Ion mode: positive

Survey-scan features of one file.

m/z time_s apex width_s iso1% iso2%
243.685 140 6.1e3 2 - -
115.052 140 5.1e3 2 - -
437.752 140 3.1e3 2 43 -
235.671 140 2.9e3 3 - -
205.097 141 1.8e4 2 11 -
170.060 141 1.2e4 2 - -
289.049 141 9.6e3 2 - -
159.092 141 7.5e3 2 - -
117.056 141 6.6e3 2 - -
132.079 141 6.5e3 2 - -
130.064 141 5.0e3 2 - -
227.078 141 4.8e3 2 - -
306.039 141 4.6e3 2 - -
142.065 141 3.9e3 2 - -
373.001 141 3.8e3 3 - -
438.585 141 3.6e3 2 92 -
302.079 141 3.3e3 2 - -
284.071 141 3.2e3 2 - -
236.073 141 4.0e3 8 - -
815.327 141 3.0e3 2 - -
414.906 141 2.9e3 2 79 -
361.516 141 2.9e3 2 58 -
590.312 142 5.2e3 3 64 -
369.200 142 4.9e3 2 57 -
520.747 142 4.3e3 2 48 -
590.062 142 4.0e3 3 85 -
498.691 142 3.8e3 2 45 -
394.212 142 3.5e3 2 65 -
567.289 142 2.9e3 3 - -
325.518 142 8.8e3 2 55 -
708.357 142 8.3e3 2 46 -
487.773 142 7.7e3 2 48 -
588.555 142 6.6e3 3 - -
566.890 142 6.2e3 3 - -
471.047 142 6.1e3 3 - -
274.585 142 5.9e3 2 - -
708.110 142 5.6e3 3 114 -
588.304 142 4.9e3 3 95 -
567.089 142 4.8e3 2 - -
471.247 142 4.6e3 3 48 -
470.847 142 4.3e3 3 - -
566.691 142 4.3e3 3 - -
510.220 142 3.7e3 2 32 -
368.126 142 3.4e3 2 - -
298.040 142 3.3e3 16 - -
324.135 142 2.8e3 2 - -
416.239 142 3.9e3 3 - -
430.241 143 5.5e3 2 60 -
352.204 143 4.5e3 2 30 -
543.259 143 3.3e3 2 63 -
344.874 143 2.8e3 29 - -
239.966 143 7.4e3 19 - -
70.012 143 5.0e3 128 - -
441.332 143 3.8e3 2 - -
221.169 143 2.9e3 1 - -
114.091 143 8.4e3 2 - -
472.909 143 3.8e3 2 69 -
579.978 143 3.5e3 3 99 -
534.290 143 1.2e4 2 88 -
704.297 143 7.4e3 2 34 -
400.970 143 6.9e3 2 - -
435.483 143 6.6e3 2 - -
435.234 143 6.5e3 3 45 -
169.045 143 6.1e3 201 - -
401.224 143 5.7e3 2 - -
450.744 144 4.6e3 2 - -
326.177 144 3.6e3 3 - -
418.216 144 3.6e3 2 - -
548.628 144 3.5e3 2 84 -
437.260 144 1.3e4 2 45 -
239.969 144 7.4e3 3 - -
371.626 144 6.7e3 2 - -
218.151 144 5.5e3 52 - -
438.255 144 4.8e3 2 35 -
156.041 144 3.9e3 101 - -
346.221 145 4.6e3 2 - -
338.803 145 2.8e3 2 - -
255.945 145 1.7e4 4 - -
488.727 145 1.0e4 2 54 -
261.143 145 5.1e3 2 - -
359.211 145 4.6e3 2 - -
717.410 145 3.1e3 2 - -
437.569 145 2.0e4 2 76 -
655.850 145 1.8e4 2 61 -
663.331 145 1.1e4 3 69 -
596.322 145 8.7e3 2 68 -
450.218 145 8.0e3 2 72 -
332.172 145 6.5e3 2 33 -
674.824 145 4.7e3 2 60 -
350.207 145 4.6e3 2 - -
341.659 145 4.5e3 2 - -
513.254 145 4.0e3 2 58 -
682.306 145 3.4e3 2 74 -
431.567 145 3.2e3 2 70 -
479.279 145 3.0e3 2 51 -
389.545 145 2.9e3 2 - -
530.290 146 1.1e4 2 88 -
455.207 146 8.0e3 2 74 -
601.318 146 6.7e3 3 23 -
265.140 146 6.6e3 2 - -
385.195 146 6.4e3 2 56 -
397.970 146 6.4e3 2 - -
344.859 146 5.5e3 2 - -
332.423 146 5.0e3 2 - -
577.289 146 3.6e3 1 64 -
345.189 146 3.1e3 2 45 -
328.170 146 3.0e3 2 33 -
516.779 146 3.0e3 2 69 -
423.744 146 2.1e4 2 51 -
464.569 146 1.5e4 2 73 -
273.657 146 5.8e3 2 - -
398.221 146 5.4e3 3 - -
285.687 146 5.4e3 2 - -
485.208 146 4.6e3 2 46 -
696.346 146 4.3e3 2 73 -
429.468 146 4.0e3 2 40 -
477.217 146 3.8e3 2 58 -
295.482 146 3.3e3 2 - -
475.915 146 7.8e3 2 78 -
511.255 146 5.7e3 2 87 -
572.291 146 5.7e3 2 87 -
429.718 146 3.4e3 2 - -
258.133 146 3.1e3 4 - -
686.314 147 5.4e3 2 - -
508.299 147 3.0e3 2 - -
339.200 147 5.9e3 2 46 -
627.325 147 3.1e3 2 73 -
362.634 147 3.0e3 2 48 -
155.152 147 1.5e4 3 10 -
368.126 147 8.4e3 2 17 -
324.135 147 7.9e3 2 - -
586.290 147 6.0e3 2 57 -
393.884 147 4.8e3 2 65 -
619.259 147 3.7e3 3 60 -
391.195 147 3.6e3 2 58 -
372.458 147 3.2e3 1 - -
452.230 147 2.9e3 3 - -
403.886 148 2.2e4 2 60 -
359.227 148 1.7e4 2 17 -
605.326 148 1.7e4 2 57 -
416.535 148 5.2e3 2 73 -
626.791 148 5.0e3 3 - -
316.211 148 4.8e3 2 - -
402.235 148 3.7e3 2 - -
236.070 148 3.2e3 7 - -
624.306 148 3.0e3 2 - -
527.267 148 3.0e3 2 - -
319.129 148 5.3e3 2 - -
480.278 148 3.7e3 3 83 -
648.771 148 3.3e3 3 79 -
434.875 148 1.0e4 2 68 -
651.805 148 8.8e3 2 68 -
486.289 148 4.1e3 2 - -
515.318 148 3.6e3 2 - -
271.913 148 3.1e3 5 - -
405.219 149 1.4e4 2 - -
405.416 149 1.4e4 2 - -
674.685 149 1.4e4 2 102 -
405.616 149 9.8e3 2 - -
507.018 149 9.5e3 2 - -
516.004 149 7.7e3 2 - -
355.928 149 6.7e3 3 36 -
515.753 149 6.1e3 2 87 -
447.523 149 5.3e3 2 69 -
687.669 149 4.8e3 3 - -
356.178 149 4.1e3 4 - -
405.818 149 4.0e3 2 - -
412.806 149 3.4e3 1 - -
452.548 149 3.3e3 3 - -
688.002 149 2.9e3 2 - -
502.016 149 2.9e3 2 - -
691.369 149 2.1e4 2 69 -
471.201 149 1.9e4 3 13 -
473.898 149 1.1e4 2 113 -
706.297 149 7.4e3 3 63 -
471.868 149 6.4e3 3 - -
353.653 149 6.2e3 3 31 -
646.844 149 6.1e3 2 70 -
488.283 149 5.3e3 3 - -
596.320 149 5.3e3 2 68 -
483.851 149 5.2e3 3 64 -
353.903 149 4.7e3 3 - -
710.345 149 4.2e3 2 118 -
302.192 149 4.2e3 2 32 -
417.243 149 3.8e3 2 31 -
413.003 149 3.5e3 3 - -
465.874 149 3.4e3 3 99 -
698.313 149 3.1e3 3 92 -
443.688 149 3.1e3 2 - -
355.676 149 3.0e3 2 - -
454.725 149 2.8e3 2 - -
301.118 149 1.0e4 4 - -
698.306 149 3.3e3 3 87 -
630.808 149 2.8e3 2 52 -
295.573 149 4.5e3 2 25 -
554.808 150 7.4e3 2 51 -
370.544 150 5.9e3 2 37 -
590.140 150 4.6e3 2 - -
384.772 150 3.9e3 2 52 -
522.289 150 1.5e4 2 53 -
174.021 150 1.0e4 3 - -
520.238 150 8.8e3 2 76 -
760.883 150 8.5e3 3 78 -
490.780 150 6.6e3 2 85 -
779.855 150 4.0e3 2 80 -
327.522 150 3.6e3 2 - -
771.873 150 2.9e3 1 47 -
379.710 150 1.0e4 2 - -
465.234 150 9.8e3 2 - -
258.130 150 3.1e3 18 - -
365.725 150 2.8e3 3 - -
391.551 151 6.0e3 2 69 -
501.770 151 5.6e3 3 - -
198.941 151 1.3e4 2 - -
188.919 151 8.9e3 1 - -
88.023 151 8.4e3 1 - -
280.099 151 6.4e3 2 - -
101.950 151 5.0e3 1 - -
229.144 151 3.1e3 3 - -
269.126 151 1.8e4 2 13 -
451.751 151 1.4e4 2 48 -
585.375 151 1.2e4 2 28 -
470.719 151 7.3e3 2 - -
667.358 151 7.1e3 3 69 -
309.171 151 6.0e3 2 32 -
586.823 151 4.8e3 3 62 -
450.913 151 4.6e3 2 79 -
188.068 151 4.4e3 2 - -
675.865 151 4.4e3 2 - -
293.191 151 3.2e3 2 - -
489.688 152 6.9e3 2 - -
364.186 152 5.1e3 3 - -
352.203 152 5.1e3 3 43 -
653.302 152 3.8e3 2 67 -
326.793 152 3.1e3 2 - -
617.326 152 2.2e4 2 23 -
388.681 152 1.6e4 2 79 -
548.530 152 1.5e4 2 83 -
543.206 152 1.1e4 2 77 -
814.308 152 1.0e4 2 74 -
842.378 152 9.6e3 2 39 -
622.293 152 9.4e3 2 30 -
541.206 152 8.6e3 2 55 -
589.317 152 8.0e3 2 27 -
504.579 152 7.9e3 2 88 -
715.834 152 7.9e3 3 82 -
787.346 152 7.2e3 2 85 -
525.234 152 6.4e3 2 69 -
457.211 152 5.7e3 2 51 -
913.412 152 5.1e3 2 44 -
688.361 152 4.8e3 2 - -
411.648 152 4.8e3 2 31 -
314.544 152 4.8e3 2 - -
411.900 152 4.4e3 3 - -
822.289 152 4.1e3 2 76 -
791.824 152 3.7e3 2 138 -
553.853 152 3.6e3 2 65 -
406.406 152 3.6e3 2 - -
365.210 152 2.9e3 1 - -
568.534 152 2.8e3 2 59 -
490.209 152 2.1e4 2 72 -
765.651 152 1.9e4 2 70 -
402.414 152 1.8e4 2 - -
388.931 152 1.5e4 2 40 -
393.428 152 1.4e4 2 - -
417.244 152 1.2e4 2 21 -
528.556 152 1.2e4 2 67 -
521.734 152 1.0e4 2 56 -
745.382 152 8.9e3 2 30 -
396.668 152 8.6e3 2 - -
806.324 152 7.4e3 2 71 -
398.167 152 6.9e3 2 75 -
557.251 152 6.5e3 2 53 -
528.222 152 6.4e3 2 - -
613.784 152 6.1e3 3 65 -
398.418 152 5.9e3 2 42 -
361.196 152 5.2e3 3 42 -
537.884 152 4.9e3 2 90 -
314.342 152 4.9e3 2 - -
194.150 152 4.8e3 3 - -
396.417 152 4.4e3 2 35 -
304.158 152 4.3e3 3 - -
540.867 152 4.1e3 2 - -
737.844 152 3.9e3 2 75 -
406.156 152 3.6e3 3 45 -
383.190 152 3.3e3 3 - -
761.312 152 3.2e3 2 - -
811.304 152 3.2e3 2 69 -
402.912 152 3.2e3 2 - -
400.132 152 3.1e3 2 - -
383.440 152 3.0e3 2 - -
538.547 152 2.8e3 2 - -
594.804 153 2.1e4 2 57 -
521.268 153 4.6e3 2 - -
420.921 153 4.5e3 2 73 -
371.226 153 4.3e3 2 - -
307.395 153 3.1e3 2 - -
195.086 153 2.9e3 2 - -
409.521 153 7.8e3 2 66 -
784.695 153 5.3e3 2 - -
471.217 153 4.6e3 4 - -
490.678 153 4.0e3 2 - -
785.035 153 3.2e3 3 - -
460.924 153 1.1e4 2 68 -
588.776 153 9.9e3 2 - -
588.523 153 8.3e3 2 86 -
690.885 153 4.1e3 2 68 -
623.826 153 4.1e3 3 69 -
344.227 154 1.8e4 2 15 -
416.219 154 6.9e3 2 68 -
365.155 154 3.7e3 2 - -
315.712 154 2.9e3 2 - -
470.010 154 3.2e3 2 - -
392.181 154 4.4e3 1 - -
147.090 154 3.9e3 2 - -
519.248 154 3.7e3 3 42 -
378.207 154 3.1e3 3 48 -
547.760 155 6.2e3 2 59 -
463.909 155 4.3e3 2 73 -
455.461 155 3.2e3 2 - -
255.942 155 1.7e4 11 - -
388.605 155 1.1e4 2 37 -
491.753 155 4.0e3 2 - -
455.663 155 3.6e3 2 - -
521.777 155 3.4e3 2 72 -
407.579 155 3.4e3 2 43 -
569.332 155 3.2e3 3 - -
522.027 155 2.9e3 2 - -
332.658 155 1.1e4 3 38 -
417.825 155 3.9e3 2 - -
282.907 155 3.2e3 8 - -
417.626 155 2.9e3 2 - -
559.355 156 5.3e3 2 25 -
461.269 156 5.1e3 2 31 -
386.746 156 4.6e3 1 - -
596.308 156 3.0e3 2 73 -
443.255 156 3.0e3 5 56 -
371.691 156 2.8e3 2 - -
583.278 156 1.1e4 2 59 -
471.757 156 4.2e3 2 68 -
401.836 156 3.9e3 2 71 -
416.889 156 3.7e3 2 - -
345.197 156 3.6e3 3 - -
596.562 156 3.3e3 2 - -
407.903 156 3.1e3 2 72 -
392.231 156 3.0e3 2 68 -
554.286 156 5.5e3 2 - -
344.691 156 4.9e3 2 - -
554.763 156 3.6e3 2 - -
621.318 156 1.2e4 2 - -
494.278 156 7.6e3 2 - -
494.024 156 7.5e3 3 63 -
456.234 156 4.9e3 2 47 -
394.851 156 4.8e3 3 55 -
715.354 156 2.9e3 3 - -
827.923 157 2.0e4 2 122 -
828.423 157 1.9e4 2 - -
710.362 157 1.6e4 3 - -
993.502 157 1.0e4 2 - -
621.446 157 1.0e4 3 - -
709.651 157 9.4e3 2 41 -
993.703 157 9.1e3 3 - -
621.195 157 8.8e3 3 66 -
710.505 157 8.4e3 2 - -
621.570 157 8.1e3 2 - -
827.755 157 7.8e3 2 70 -
993.906 157 7.2e3 3 - -
993.302 157 7.0e3 3 31 -
834.414 157 5.3e3 2 - -
452.729 157 5.1e3 3 48 -
994.102 157 4.3e3 2 - -
834.246 157 4.1e3 3 132 -
834.749 157 3.7e3 3 - -
993.105 157 3.4e3 2 - -
548.930 157 2.9e3 2 117 -
715.501 157 2.8e3 2 - -
378.219 157 2.8e3 2 49 -
448.188 157 6.2e3 3 77 -
774.399 157 3.9e3 2 - -
671.777 157 3.1e3 3 76 -
406.674 157 2.9e3 2 - -
271.913 157 2.8e3 8 - -
621.822 157 2.8e3 3 - -
416.541 157 1.3e4 2 60 -
624.305 157 8.4e3 2 58 -
466.248 157 8.3e3 2 51 -
397.887 157 7.9e3 2 91 -
656.350 157 3.3e3 3 90 -
433.731 157 2.9e3 2 87 -
590.257 158 1.4e4 2 24 9
498.779 158 1.2e4 2 - -
498.530 158 1.1e4 2 62 -
664.367 158 9.0e3 2 105 -
430.265 158 9.0e3 1 24 -
527.764 158 7.6e3 3 44 -
314.604 158 6.1e3 2 33 -
442.589 158 5.8e3 2 67 -
538.755 158 5.2e3 2 - -
492.769 158 5.1e3 2 - -
492.518 158 5.0e3 2 66 -
